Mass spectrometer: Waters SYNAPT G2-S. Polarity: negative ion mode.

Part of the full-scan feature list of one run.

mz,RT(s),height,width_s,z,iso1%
390.785,601,3.0e2,56,-,-
376.904,601,2.7e2,60,-,-
101.934,604,1.1e3,88,-,-
516.813,604,3.1e2,25,-,-
238.814,604,3.1e2,101,-,-
328.809,604,3.0e2,76,-,-
594.758,604,2.8e2,78,-,-
696.772,604,2.7e2,37,-,-
830.662,604,2.6e2,60,-,-
448.819,604,2.4e2,25,-,-
780.744,604,2.1e2,32,-,-
136.892,609,9.1e2,65,-,-
374.823,609,2.8e2,52,-,-
434.188,609,2.2e2,15,-,-
280.898,612,5.5e2,48,-,-
323.107,612,2.9e2,23,-,-
842.768,612,2.5e2,23,-,-
348.818,612,2.3e2,33,-,-
798.697,612,2.2e2,48,-,-
408.853,612,2.2e2,36,-,-
772.713,612,2.1e2,73,-,-
411.863,612,1.8e2,25,-,-
840.688,612,1.4e2,28,-,-
433.059,617,4.8e2,20,-,-
528.851,617,3.8e2,73,-,-
401.121,617,2.7e2,20,-,-
469.109,617,2.6e2,25,-,-
365.139,621,5.4e2,25,-,-
201.859,621,4.6e2,28,-,-
134.060,621,4.0e2,32,-,-
596.838,621,3.2e2,61,-,-
202.858,621,2.9e2,35,-,-
324.890,621,2.8e2,96,-,-
233.972,621,2.8e2,53,-,-
296.888,621,2.7e2,109,-,-
478.843,621,2.3e2,28,-,-
196.903,621,2.0e2,33,-,-
188.010,621,1.6e2,32,-,-
369.172,625,1.1e3,28,-,-
145.924,625,6.6e2,68,-,-
594.841,625,5.5e2,25,-,-
794.708,625,4.0e2,133,-,-
642.763,625,3.8e2,53,-,-
280.902,629,4.2e2,51,-,-
537.886,629,3.5e2,71,-,-
822.714,629,2.9e2,43,-,-
145.931,629,2.4e2,36,-,-
537.098,629,2.3e2,20,-,-
742.846,629,2.3e2,32,-,-
637.813,629,1.4e2,53,-,-
846.718,632,4.5e2,99,-,-
516.806,632,3.1e2,25,-,-
848.715,637,3.9e2,53,-,-
680.799,637,3.3e2,116,-,-
654.789,637,3.2e2,88,-,-
518.819,637,3.1e2,32,-,-
674.857,637,2.9e2,28,-,-
826.799,637,2.4e2,107,-,-
142.997,637,2.4e2,20,-,-
830.759,640,3.4e2,25,-,-
510.794,640,3.3e2,32,-,-
662.739,640,2.8e2,61,-,-
714.749,640,2.6e2,40,-,-
502.842,640,2.3e2,68,-,-
305.080,640,1.1e2,28,-,-
244.974,645,4.7e2,23,-,-
494.823,645,2.4e2,53,-,-
569.830,645,1.9e2,43,-,-
348.883,649,5.8e2,36,-,-
141.924,649,4.3e2,73,-,-
486.869,649,4.0e2,104,-,-
605.872,649,3.2e2,64,-,-
364.858,649,2.9e2,89,-,-
714.840,649,1.7e2,36,-,-
512.920,649,1.3e2,21,-,-
516.814,653,3.2e2,15,-,-
841.787,653,2.9e2,35,-,-
600.764,653,2.4e2,45,-,-
792.758,653,1.8e2,33,-,-
376.900,653,1.7e2,44,-,-
385.937,657,3.6e2,96,-,-
544.828,657,3.2e2,44,-,-
822.708,657,2.9e2,68,-,-
137.025,657,2.8e2,40,-,-
840.702,657,1.7e2,25,-,-
814.728,657,1.3e2,33,-,-
432.848,665,7.8e2,68,-,-
187.097,665,4.2e2,56,-,-
600.783,665,3.4e2,23,-,-
448.820,665,3.1e2,69,-,-
834.747,665,1.7e2,44,-,-
826.726,665,1.5e2,16,-,-
740.841,668,9.0e2,21,-,-
806.743,668,4.0e2,28,-,-
254.906,668,3.5e2,68,-,-
296.872,668,3.1e2,89,-,-
806.788,668,2.1e2,40,-,-
652.788,673,9.4e2,84,-,-
170.944,673,5.3e2,133,-,-
402.906,673,4.0e2,51,-,-
280.898,673,3.4e2,84,-,-
318.952,673,2.8e2,25,-,-
670.762,673,2.8e2,41,-,-
449.312,673,1.8e2,44,-,-
333.937,673,1.7e2,44,-,-
728.716,673,1.7e2,28,-,-
674.851,673,1.7e2,36,-,-
470.897,677,4.2e2,40,-,-
726.718,677,3.2e2,33,-,-
299.147,677,2.0e2,16,-,-
312.168,681,2.1e2,36,-,-
327.125,681,1.7e2,36,-,-
668.752,685,3.2e2,44,-,-
364.860,685,2.9e2,28,-,-
489.275,685,1.9e2,25,-,-
658.727,685,1.5e2,28,-,-
114.934,688,2.6e2,68,-,-
233.972,688,2.4e2,84,-,-
680.844,688,2.0e2,43,-,-
807.736,688,2.0e2,23,-,-
746.781,693,4.2e2,23,-,-
832.746,693,4.2e2,56,-,-
586.797,693,3.9e2,41,-,-
142.996,693,2.9e2,25,-,-
538.879,693,2.7e2,51,-,-
256.902,693,2.7e2,88,-,-
805.733,693,2.6e2,25,-,-
510.794,693,1.5e2,40,-,-
830.747,697,5.2e2,81,-,-
586.804,697,3.5e2,89,-,-
237.945,697,3.0e2,104,-,-
754.725,697,2.7e2,53,-,-
782.748,697,2.6e2,40,-,-
381.231,701,9.0e2,32,-,-
408.850,701,3.3e2,41,-,-
250.144,701,3.3e2,88,-,-
265.949,701,2.2e2,41,-,-
570.827,705,5.0e2,28,-,-
774.790,705,5.0e2,48,-,-
220.954,705,3.5e2,132,-,-
448.826,705,3.4e2,60,-,-
537.884,705,3.1e2,36,-,-
824.757,705,2.4e2,92,-,-
816.810,705,1.7e2,40,-,-
138.020,709,4.4e2,73,-,-
434.850,709,2.6e2,31,-,-
167.033,709,2.1e2,149,-,-
664.825,709,1.8e2,84,-,-
596.843,709,1.8e2,53,-,-
101.941,709,1.7e2,44,-,-
839.737,709,1.2e2,36,-,-
736.759,713,7.1e2,28,-,-
820.711,713,4.5e2,104,-,-
528.855,713,2.6e2,31,-,-
843.741,713,1.5e2,28,-,-
292.986,716,5.3e2,184,-,-
764.758,716,4.6e2,81,-,-
748.787,716,4.1e2,36,-,-
136.040,716,2.2e2,23,-,-
492.812,716,2.2e2,129,-,-
233.155,716,1.7e2,61,-,-
792.771,716,1.7e2,20,-,-
758.816,721,3.2e2,92,-,-
808.739,721,2.5e2,76,-,-
278.972,721,2.1e2,28,-,-
282.907,721,1.8e2,28,-,-
836.690,725,4.0e2,64,-,-
706.813,725,3.4e2,28,-,-
822.760,725,2.0e2,40,-,-
172.958,725,2.0e2,61,-,-
768.703,725,1.9e2,36,-,-
821.727,725,1.8e2,28,-,-
185.008,725,1.7e2,20,-,-
722.778,729,6.9e2,44,-,-
730.812,729,6.0e2,48,-,-
389.161,729,5.0e2,33,-,-
796.710,729,3.7e2,79,-,-
250.147,729,3.2e2,36,-,-
821.710,729,2.2e2,40,-,-
822.703,729,1.8e2,28,-,-
512.923,729,1.6e2,44,-,-
584.803,733,7.9e2,20,-,-
711.753,733,2.3e2,20,-,-
782.727,733,2.1e2,33,-,-
432.856,738,1.0e3,112,-,-
848.764,738,4.2e2,20,-,-
135.895,738,4.1e2,117,-,-
726.723,738,3.3e2,80,-,-
773.803,738,2.8e2,36,-,-
308.961,738,2.2e2,53,-,-
724.781,738,2.1e2,40,-,-
277.066,738,1.9e2,44,-,-
341.143,738,1.9e2,33,-,-
224.999,741,3.9e2,53,-,-
538.878,741,3.4e2,33,-,-
740.853,741,3.4e2,48,-,-
275.168,741,3.0e2,73,-,-
806.795,741,2.9e2,44,-,-
135.972,741,1.7e2,28,-,-
444.935,741,1.7e2,36,-,-
254.905,744,5.6e2,147,-,-
392.878,744,3.8e2,56,-,-
518.817,744,3.7e2,63,-,-
134.061,744,3.1e2,109,-,-
318.952,744,2.7e2,28,-,-
448.831,744,2.7e2,28,-,-
630.789,744,2.4e2,25,-,-
739.750,744,2.0e2,25,-,-
157.012,749,9.1e2,84,-,-
338.867,749,6.0e2,49,-,-
848.715,749,4.5e2,48,-,-
841.778,749,4.0e2,64,-,-
810.681,749,3.5e2,40,-,-
838.688,749,3.0e2,136,-,-
356.160,749,3.0e2,76,-,-
605.877,749,2.5e2,41,-,-
600.785,749,2.5e2,23,-,-
705.817,749,2.5e2,28,-,-
826.808,749,2.5e2,23,-,-
197.991,749,2.3e2,84,-,-
376.947,749,2.2e2,117,-,-
770.699,749,2.2e2,96,-,-
792.727,749,1.9e2,53,-,-
737.759,749,1.8e2,32,-,-
267.956,749,1.5e2,28,-,-
584.807,753,8.3e2,60,-,-
341.004,753,2.8e2,117,-,-
808.836,753,2.5e2,25,-,-
294.183,753,2.4e2,140,-,-
806.779,753,1.8e2,36,-,-
377.276,753,1.3e2,25,-,-
491.359,757,3.4e2,64,-,-
846.722,761,5.5e2,33,-,-
816.781,761,3.2e2,33,-,-
798.716,761,2.9e2,36,-,-
658.739,761,2.6e2,48,-,-
428.961,761,1.8e2,23,-,-
506.788,761,1.5e2,51,-,-
213.015,766,8.6e2,132,-,-
364.868,766,5.4e2,108,-,-
209.079,766,5.4e2,73,-,-
425.257,766,4.3e2,45,-,-
377.161,766,4.2e2,23,-,-
271.063,766,4.2e2,152,-,-
128.035,766,2.8e2,92,-,-
515.130,766,1.8e2,56,-,-
379.155,769,1.2e3,52,1,21
321.210,769,1.0e3,40,-,-
542.829,769,7.2e2,25,-,-
350.894,769,6.3e2,91,-,-
406.854,769,6.0e2,68,-,-
196.024,769,4.5e2,73,-,-
796.722,769,2.8e2,20,-,-
250.143,769,2.6e2,36,-,-
278.972,769,2.6e2,28,-,-
395.129,769,2.4e2,36,-,-
128.960,773,6.1e2,104,-,-
121.030,773,3.5e2,101,-,-
792.760,773,2.4e2,43,-,-
602.779,773,2.0e2,41,-,-
794.715,777,3.7e2,28,-,-
307.193,777,3.0e2,112,-,-
434.855,777,2.9e2,76,-,-
183.013,777,2.8e2,45,-,-
569.834,781,3.8e2,52,-,-
213.038,781,3.2e2,145,-,-
136.892,785,1.2e3,73,-,-
351.220,785,7.0e2,32,-,-
728.721,785,2.9e2,43,-,-
360.973,785,2.9e2,56,-,-
821.725,785,2.8e2,20,-,-
764.751,785,2.8e2,28,-,-
490.813,789,3.9e2,76,-,-
712.748,789,3.7e2,100,-,-
638.817,794,1.0e3,33,-,-
820.712,794,7.9e2,28,-,-
265.949,794,6.5e2,23,-,-
339.199,794,6.0e2,37,-,-
569.841,794,5.7e2,23,-,-
558.800,794,4.8e2,91,-,-
843.748,794,4.7e2,20,-,-
333.939,794,4.6e2,15,-,-
653.805,794,4.6e2,17,-,-
752.726,794,4.2e2,161,-,-
324.889,794,3.8e2,100,-,-
125.929,794,3.2e2,101,-,-
826.729,794,1.9e2,56,-,-
736.752,797,1.2e3,20,-,-
196.947,797,1.1e3,76,-,-
469.900,797,1.1e3,15,-,-
542.826,797,1.1e3,44,-,-
668.762,797,9.8e2,20,-,-
402.907,797,9.1e2,15,-,-
773.796,797,8.5e2,12,-,-
778.735,797,7.2e2,56,-,-
401.911,797,7.0e2,12,-,-
502.841,797,6.8e2,15,-,-
418.881,797,6.7e2,15,-,-
848.723,797,6.6e2,12,-,-
240.928,797,6.4e2,35,-,-
794.709,797,6.4e2,12,-,-
738.752,797,6.2e2,12,-,-
780.735,797,5.8e2,20,-,-
642.758,797,4.1e2,32,-,-
796.707,797,4.1e2,15,-,-
197.963,797,3.5e2,35,-,-
849.268,797,3.4e2,20,2,139
560.797,797,3.1e2,15,-,-
114.989,806,7.8e2,20,-,-
476.831,806,7.2e2,24,-,-
408.850,806,2.7e2,80,-,-
136.863,809,1.1e3,28,-,-
135.971,809,9.0e2,20,-,-
324.863,809,4.4e2,23,-,-
392.846,809,3.9e2,36,-,-
396.891,809,2.9e2,20,-,-
184.876,814,1.2e3,13,-,-
168.989,814,1.2e3,20,-,-
200.880,814,1.1e3,13,-,-
288.618,814,1.1e3,16,-,-
118.927,814,1.0e3,16,-,-
166.925,814,7.7e2,20,-,-
238.076,814,4.7e2,20,-,-
187.882,814,3.2e2,36,-,-
149.995,817,1.0e3,28,-,-
173.872,817,8.9e2,15,-,-
240.910,817,8.1e2,23,-,-
224.061,817,7.7e2,16,-,-
263.865,822,9.6e2,33,-,-
459.828,822,5.2e2,28,-,-
240.902,822,5.1e2,44,-,-
285.909,822,4.5e2,36,-,-
311.832,822,4.1e2,28,-,-
247.893,822,3.6e2,28,-,-
250.840,822,3.3e2,41,-,-
342.824,822,3.1e2,36,-,-
379.819,822,2.8e2,20,-,-
378.776,822,2.2e2,31,-,-
413.835,822,1.3e2,48,-,-
149.908,826,1.1e3,33,-,-
167.918,826,1.1e3,44,-,-
488.827,826,1.0e3,44,1,28
135.902,826,8.7e2,36,-,-
291.883,826,8.7e2,64,-,-
163.941,826,8.5e2,36,-,-
278.853,826,8.0e2,33,-,-
482.811,826,7.5e2,25,-,-
206.972,826,7.4e2,28,-,-
323.855,826,7.1e2,28,-,-
218.868,826,7.0e2,28,-,-
359.870,826,6.9e2,36,-,-
166.911,826,6.3e2,28,-,-
395.780,826,6.0e2,23,-,-
225.897,826,6.0e2,23,-,-
618.786,826,5.5e2,40,-,-
537.770,826,5.0e2,15,-,-
407.816,826,4.7e2,28,-,-
287.889,826,4.5e2,36,-,-
148.900,826,4.0e2,48,-,-
505.799,826,3.3e2,28,-,-
469.779,826,3.1e2,20,-,-
162.933,826,3.0e2,33,-,-
644.745,826,3.0e2,23,-,-
153.920,826,2.9e2,23,-,-
506.772,826,2.8e2,28,-,-
496.781,826,2.7e2,23,-,-
456.787,826,2.6e2,20,-,-
416.846,826,2.4e2,41,-,-
514.786,826,2.4e2,35,-,-
679.764,826,2.4e2,25,-,-
147.933,826,2.3e2,31,-,-
275.906,826,2.0e2,28,-,-
398.865,826,1.8e2,36,-,-
203.903,826,1.3e2,43,-,-
199.941,826,1.3e2,67,-,-
371.900,829,1.0e3,64,-,-
161.926,829,8.7e2,40,-,-
217.861,829,7.0e2,23,-,-
241.899,829,6.9e2,28,-,-
427.857,829,5.4e2,28,-,-
233.931,829,5.4e2,56,-,-
550.793,829,4.1e2,20,-,-
346.839,829,4.0e2,35,-,-
542.780,829,3.4e2,16,-,-
543.788,829,3.4e2,23,-,-
340.835,829,3.3e2,28,-,-
592.728,829,3.1e2,33,-,-
478.770,829,3.1e2,63,-,-
244.883,829,3.0e2,15,-,-
531.756,829,3.0e2,16,-,-
624.800,829,3.0e2,40,-,-
375.843,829,3.0e2,44,-,-
354.832,829,2.8e2,61,-,-
527.817,829,2.7e2,40,-,-
231.870,829,2.5e2,48,-,-
303.914,829,2.0e2,52,-,-
692.787,829,2.0e2,51,-,-
161.945,829,1.7e2,48,-,-
492.804,834,1.2e3,35,1,17
143.935,834,1.0e3,40,-,-
